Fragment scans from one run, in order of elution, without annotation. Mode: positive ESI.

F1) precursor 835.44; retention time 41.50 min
**small, below 25%** 636.379, 773.311, 360.215, 649.447, 774.296, 303.158, 772.454, 817.426, 341.207, 379.232, 816.388, 361.365, 802.310, 377.180, 373.296, 818.426, 515.298, 633.424
**large, above 25% of base peak** 635.378, 359.241

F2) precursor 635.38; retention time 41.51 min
**small, below 25%** 361.283, 341.224, 360.231, 303.292, 261.103, 243.050, 305.286, 175.122, 331.278, 377.314, 204.935, 323.191, 321.272, 333.318, 617.458, 319.279, 179.142, 287.320, 301.366
**large, above 25% of base peak** 359.188

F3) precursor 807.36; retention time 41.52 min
**small, below 25%** 608.326, 745.304, 361.270, 744.700, 789.341, 621.439, 360.196, 341.290, 303.196, 746.290, 788.403, 379.295, 377.339, 373.327, 622.511, 497.339
**large, above 25% of base peak** 607.378, 359.224

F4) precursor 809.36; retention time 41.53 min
**small, below 25%** 745.227, 360.236, 746.253, 361.293, 747.245, 621.379, 341.278, 790.354, 622.432, 791.306, 379.252, 303.271, 305.227, 789.464, 377.335, 362.288, 304.258, 497.291, 515.263, 342.293, 380.347
**large, above 25% of base peak** 607.385, 608.394, 359.200, 609.485

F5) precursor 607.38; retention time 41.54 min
**small, below 25%** 361.247, 341.218, 303.273, 362.349, 261.194, 243.194, 305.297, 185.153, 323.292, 319.357, 343.267, 229.220, 304.141, 245.149, 175.122, 205.237, 199.195, 331.200, 211.062, 320.179, 265.253, 177.100, 215.088, 377.388, 291.180, 342.310, 171.092, 267.231, 262.217
**large, above 25% of base peak** 359.191, 360.241

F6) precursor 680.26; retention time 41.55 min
**small, below 25%** 480.257, 200.972, 249.097, 623.193, 610.717, 184.056, 678.554, 661.437, 369.185, 542.545, 612.781, 656.527
**large, above 25% of base peak** 479.265, 481.245, 663.230

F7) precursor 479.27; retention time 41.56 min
**small, below 25%** 159.153, 187.029, 171.073, 157.072, 250.125, 213.068, 161.133, 185.084, 131.115, 143.094, 144.969, 201.204, 133.024, 199.232, 247.097, 138.915, 155.057, 146.831, 142.096, 173.072, 227.147, 189.188, 181.076, 217.114, 203.088, 232.764, 287.227, 172.143, 277.014, 424.452, 197.140, 167.014, 168.999, 231.232
**large, above 25% of base peak** 249.148, 175.086

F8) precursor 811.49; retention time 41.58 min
**small, below 25%** 609.455, 360.238, 608.332, 749.254, 748.085, 793.310, 361.227, 792.383, 625.471, 750.260, 341.226, 303.217, 778.935, 674.584, 626.339, 537.289, 751.293, 624.418, 580.356, 765.824, 379.225, 746.184, 538.581, 764.705, 794.409, 742.449, 362.349, 606.947, 672.496, 342.414, 780.226, 373.190
**large, above 25% of base peak** 611.404, 359.247, 610.408, 612.417

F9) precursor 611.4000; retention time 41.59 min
**small, below 25%** 360.273, 361.340, 362.335, 341.247, 303.194, 342.263, 379.124, 187.241, 175.202, 243.249, 261.207, 331.248, 225.141, 271.268, 321.304, 304.322, 305.313, 244.201, 201.151, 324.221, 325.727, 227.204, 215.058, 555.380, 205.078, 177.059, 176.055, 309.302, 257.122
**large, above 25% of base peak** 359.246

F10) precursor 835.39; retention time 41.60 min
**small, below 25%** 636.461, 773.295, 772.490, 816.811, 360.324, 649.398, 774.390, 341.272, 361.396, 303.343, 802.507, 377.379, 817.640, 633.415, 833.430, 771.303, 379.361, 650.483, 373.370, 818.488, 515.182, 667.521, 305.273, 563.455
**large, above 25% of base peak** 635.413, 359.225

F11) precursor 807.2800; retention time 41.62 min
**small, below 25%** 745.297, 789.434, 361.321, 621.441, 744.496, 341.221, 605.419, 303.265, 788.418, 608.530, 425.257, 379.312
**large, above 25% of base peak** 607.370, 359.230

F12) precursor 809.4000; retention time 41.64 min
**small, below 25%** 745.247, 360.248, 746.269, 361.231, 747.262, 622.470, 341.230, 621.488, 303.322, 790.409, 362.294, 791.300, 379.310, 789.563, 623.509, 342.267, 373.313, 380.353, 672.583, 640.468, 515.223
**large, above 25% of base peak** 607.462, 608.393, 359.236, 609.387

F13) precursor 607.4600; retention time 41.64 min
**small, below 25%** 361.232, 303.150, 341.216, 362.316, 261.183, 342.292, 243.128, 175.152, 305.250, 343.264, 331.382, 205.113, 379.307, 304.145, 319.150, 229.209, 318.146, 185.051, 215.195, 285.256, 321.360
**large, above 25% of base peak** 359.211, 360.254

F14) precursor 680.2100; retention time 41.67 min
**small, below 25%** 201.051, 663.418, 662.485, 249.158, 369.100, 612.736, 661.466, 660.745, 544.639, 184.081, 610.753, 542.716
**large, above 25% of base peak** 479.248, 480.240, 481.214

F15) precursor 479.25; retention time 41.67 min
**small, below 25%** 171.122, 213.040, 157.085, 185.180, 231.131, 187.152, 159.148, 173.085, 143.083, 169.079, 147.164, 227.261, 145.083, 163.043, 287.058, 131.036, 225.079, 157.937, 199.198, 251.237, 141.097, 250.057, 161.122, 209.180, 223.035, 142.168, 203.081, 132.970, 387.350, 201.161, 214.109, 160.180, 176.089, 152.982
**large, above 25% of base peak** 249.170, 175.044

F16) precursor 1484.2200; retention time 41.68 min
**small, below 25%** 1105.403, 1424.604, 744.044, 1447.315, 1465.115, 1419.826, 1471.977, 1408.872, 685.357, 1439.592, 1414.603, 1382.056, 1423.052, 1413.654, 1444.087, 1368.208, 1438.418, 1425.600, 1458.296, 1062.245, 1460.705, 1395.577, 641.388, 1393.978, 1389.484, 1349.355, 1314.078, 1451.548, 595.238, 1454.791, 1144.536
**large, above 25% of base peak** 1441.620, 1396.925, 1417.767, 1356.723, 1452.645

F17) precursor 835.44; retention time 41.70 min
**small, below 25%** 636.495, 773.240, 817.407, 360.251, 649.387, 774.252, 341.215, 772.079, 361.213, 303.199, 818.604, 802.438, 377.282, 667.533, 816.399, 650.632, 789.383, 373.425, 698.825, 833.286, 788.402, 563.647, 305.201, 766.691, 379.304, 515.258
**large, above 25% of base peak** 635.394, 359.215

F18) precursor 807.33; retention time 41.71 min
**small, below 25%** 745.248, 608.406, 789.438, 361.305, 341.198, 360.245, 621.482, 744.439, 303.207, 788.433, 746.356, 639.564, 373.295, 425.268, 377.308, 305.219, 622.466
**large, above 25% of base peak** 607.368, 359.229

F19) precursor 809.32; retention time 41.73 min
**small, below 25%** 745.276, 360.212, 746.322, 361.279, 747.341, 341.205, 621.383, 622.518, 303.194, 790.371, 791.416, 789.346, 379.291, 373.327, 304.272, 342.278, 362.225, 305.118, 497.340, 377.316, 374.305, 672.570, 740.618
**large, above 25% of base peak** 607.345, 608.368, 359.202, 609.380

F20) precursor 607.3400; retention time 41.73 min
**small, below 25%** 360.210, 361.363, 341.221, 303.262, 261.218, 175.149, 305.346, 362.279, 243.050, 319.336, 291.197, 379.255, 205.133, 323.254, 331.330, 342.227, 551.310, 285.168, 229.076, 377.211, 172.964, 343.349, 357.312, 201.168, 347.137
**large, above 25% of base peak** 359.196

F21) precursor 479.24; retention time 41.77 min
**small, below 25%** 171.068, 185.115, 157.080, 213.253, 143.097, 159.158, 165.053, 187.113, 303.193, 199.092, 169.048, 173.052, 133.050, 231.198, 147.011, 145.087, 277.125, 250.051, 130.992, 163.076, 189.138, 227.156, 183.069, 135.163, 195.053, 225.144, 288.303, 193.023, 141.004, 251.166, 214.242, 399.041, 241.237, 287.208
**large, above 25% of base peak** 249.160, 175.096

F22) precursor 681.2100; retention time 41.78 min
**small, below 25%** 201.026, 482.281, 664.353, 249.112, 369.141, 201.907, 612.735
**large, above 25% of base peak** 663.305, 479.248, 481.265, 480.251

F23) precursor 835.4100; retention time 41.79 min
**small, below 25%** 636.412, 773.314, 817.371, 772.527, 649.435, 774.272, 360.279, 303.173, 341.256, 377.223, 361.360, 379.386, 802.589, 816.317, 373.227, 818.574, 667.440, 633.457, 698.585, 595.397, 833.536, 515.238
**large, above 25% of base peak** 635.392, 359.242

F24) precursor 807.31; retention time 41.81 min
**small, below 25%** 745.351, 621.403, 789.444, 744.452, 361.295, 341.234, 608.507, 303.167, 788.623, 373.265, 305.352, 605.387
**large, above 25% of base peak** 607.340, 359.206

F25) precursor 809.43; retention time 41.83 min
**small, below 25%** 360.293, 746.263, 747.232, 361.259, 610.387, 622.397, 745.231, 790.322, 791.492, 341.347, 362.318, 623.420, 303.246, 342.272, 621.297, 515.184, 740.585, 374.369, 672.684, 379.216, 304.236, 380.381, 748.212, 373.445, 762.532, 537.583
**large, above 25% of base peak** 608.372, 609.386, 607.405, 359.226

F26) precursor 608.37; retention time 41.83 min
**small, below 25%** 361.287, 362.322, 303.188, 341.153, 261.245, 342.270, 175.168, 319.161, 304.317, 331.254, 305.193, 243.102, 262.177, 323.171, 206.145, 205.156, 306.332, 215.027, 377.211, 363.365, 229.247, 201.221, 196.809
**large, above 25% of base peak** 359.232, 360.189

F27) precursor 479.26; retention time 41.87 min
**small, below 25%** 157.014, 170.974, 227.230, 213.175, 184.987, 173.101, 144.950, 147.010, 143.015, 199.098, 158.997, 303.162, 187.109, 140.970, 169.131, 181.101, 287.271, 131.158, 182.992, 214.174, 133.013, 161.046, 277.144, 225.085, 134.985, 165.009, 399.230, 152.938, 195.044, 250.193, 209.186, 171.977, 405.280, 176.028
**large, above 25% of base peak** 249.082, 175.012

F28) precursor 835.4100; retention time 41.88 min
**small, below 25%** 636.354, 773.334, 772.546, 649.428, 817.360, 360.324, 774.370, 816.371, 361.297, 303.272, 341.296, 377.261, 802.449, 633.563, 650.450, 766.476, 379.273, 698.546, 803.511, 833.402, 373.303, 789.677, 261.168, 685.415, 357.219, 771.191, 818.389
**large, above 25% of base peak** 635.384, 359.195

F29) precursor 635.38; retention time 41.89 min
**small, below 25%** 361.212, 360.277, 341.278, 303.285, 261.227, 321.344, 379.302, 319.287, 243.132, 305.285, 377.284, 185.175, 579.464, 215.251, 201.053, 291.312, 275.099, 285.160, 197.164, 362.234, 213.084, 304.331
**large, above 25% of base peak** 359.233

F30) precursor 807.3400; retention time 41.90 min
**small, below 25%** 745.294, 608.394, 621.341, 789.347, 744.594, 341.313, 361.360, 788.515, 303.141, 379.354, 622.282, 639.549
**large, above 25% of base peak** 607.343, 359.236

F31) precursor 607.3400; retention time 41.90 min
**small, below 25%** 361.220, 341.225, 303.210, 261.203, 175.125, 331.293, 305.262, 243.057, 323.212, 589.415, 215.077, 319.136, 245.198, 205.152, 185.022, 377.194, 291.239, 187.113, 225.214, 379.292, 343.323, 213.127
**large, above 25% of base peak** 359.183

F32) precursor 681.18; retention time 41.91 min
**small, below 25%** 200.957, 662.704, 249.085, 369.084, 664.417, 544.731, 661.361, 251.124, 482.342
**large, above 25% of base peak** 479.289, 663.322, 481.294, 480.310

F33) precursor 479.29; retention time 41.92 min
**small, below 25%** 213.101, 157.013, 250.084, 171.000, 185.122, 303.149, 231.090, 131.028, 176.009, 227.136, 187.100, 161.098, 287.280, 144.996, 143.012, 199.074, 173.115, 159.156, 223.154, 251.147, 209.112, 183.169, 141.067, 181.201, 194.922, 169.177, 172.125, 155.043, 167.174, 277.070, 247.117, 147.064, 158.064, 203.069
**large, above 25% of base peak** 249.086, 175.120

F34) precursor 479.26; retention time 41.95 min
**small, below 25%** 213.087, 185.021, 156.984, 171.012, 143.075, 145.011, 130.961, 227.197, 303.119, 147.009, 169.196, 173.096, 135.136, 287.328, 250.121, 209.049, 277.116, 155.033, 158.998, 247.022, 161.138, 211.212, 199.068, 201.258, 231.000, 189.056, 187.156, 251.044, 225.261, 183.037, 165.074, 241.169, 177.216, 405.368
**large, above 25% of base peak** 249.051, 174.997

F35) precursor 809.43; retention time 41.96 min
**small, below 25%** 360.243, 746.324, 747.288, 745.449, 361.217, 790.569, 622.491, 791.532, 341.317, 621.454, 342.303, 303.156, 379.289, 623.424, 373.282, 672.631, 362.214, 744.679, 537.616, 380.388, 304.339, 671.585, 739.572, 305.155, 789.307, 610.496, 331.229, 751.360
**large, above 25% of base peak** 608.371, 609.399, 607.397, 359.225

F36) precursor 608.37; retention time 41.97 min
**small, below 25%** 361.219, 303.153, 362.345, 341.221, 304.158, 261.074, 343.370, 342.244, 305.217, 243.183, 378.808, 175.117, 331.243, 177.153, 380.342, 332.322, 377.375, 319.324, 306.280, 185.010, 590.359, 285.295, 199.046, 203.172, 320.337, 172.915, 205.200, 262.229, 244.145, 301.321, 193.192, 197.177, 227.082, 379.424
**large, above 25% of base peak** 359.214, 360.232

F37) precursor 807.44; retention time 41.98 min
**small, below 25%** 608.341, 745.294, 360.279, 341.332, 621.404, 744.621, 361.336, 746.314, 789.300, 303.162, 379.204, 622.456, 788.381, 373.365, 305.253, 515.239
**large, above 25% of base peak** 607.362, 359.246

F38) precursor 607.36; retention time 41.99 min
**small, below 25%** 361.235, 341.250, 303.234, 360.158, 261.188, 305.195, 243.093, 205.081, 331.191, 211.145, 175.086, 343.407, 362.288, 319.297, 291.282, 377.288, 203.160, 285.271, 323.357, 185.148, 177.077, 215.107, 379.440, 199.107, 201.183, 173.065, 225.228, 227.035, 187.147, 589.578, 551.205
**large, above 25% of base peak** 359.235

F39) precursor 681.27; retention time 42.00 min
**small, below 25%** 200.981, 482.252, 664.355, 612.642, 249.128, 369.155, 424.982, 544.767, 371.202, 661.227, 202.040, 679.527
**large, above 25% of base peak** 479.303, 663.274, 481.262, 480.335

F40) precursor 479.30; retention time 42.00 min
**small, below 25%** 171.096, 143.100, 303.126, 172.919, 184.943, 231.194, 187.133, 213.114, 227.111, 159.047, 147.141, 287.187, 141.086, 277.087, 134.054, 155.992, 167.184, 199.128, 176.106, 146.015, 169.040, 234.045, 216.947, 135.072, 182.077, 405.386, 142.029, 189.166, 155.051, 132.971, 186.100, 158.062
**large, above 25% of base peak** 249.053, 174.981, 250.124, 157.025

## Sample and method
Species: Ostreococcus marinus
MS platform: LTQ XL
Preparation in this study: Total lipid extracts of phytoplankton cultures analysed by LC-MS on an LTQ XL in positive ion mode.
Sample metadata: method: LTQ XL, positive mode; extract: total lipid extract
Dataset: Eukaryotic marine phytoplankton cultures total lipid extracts positive mode
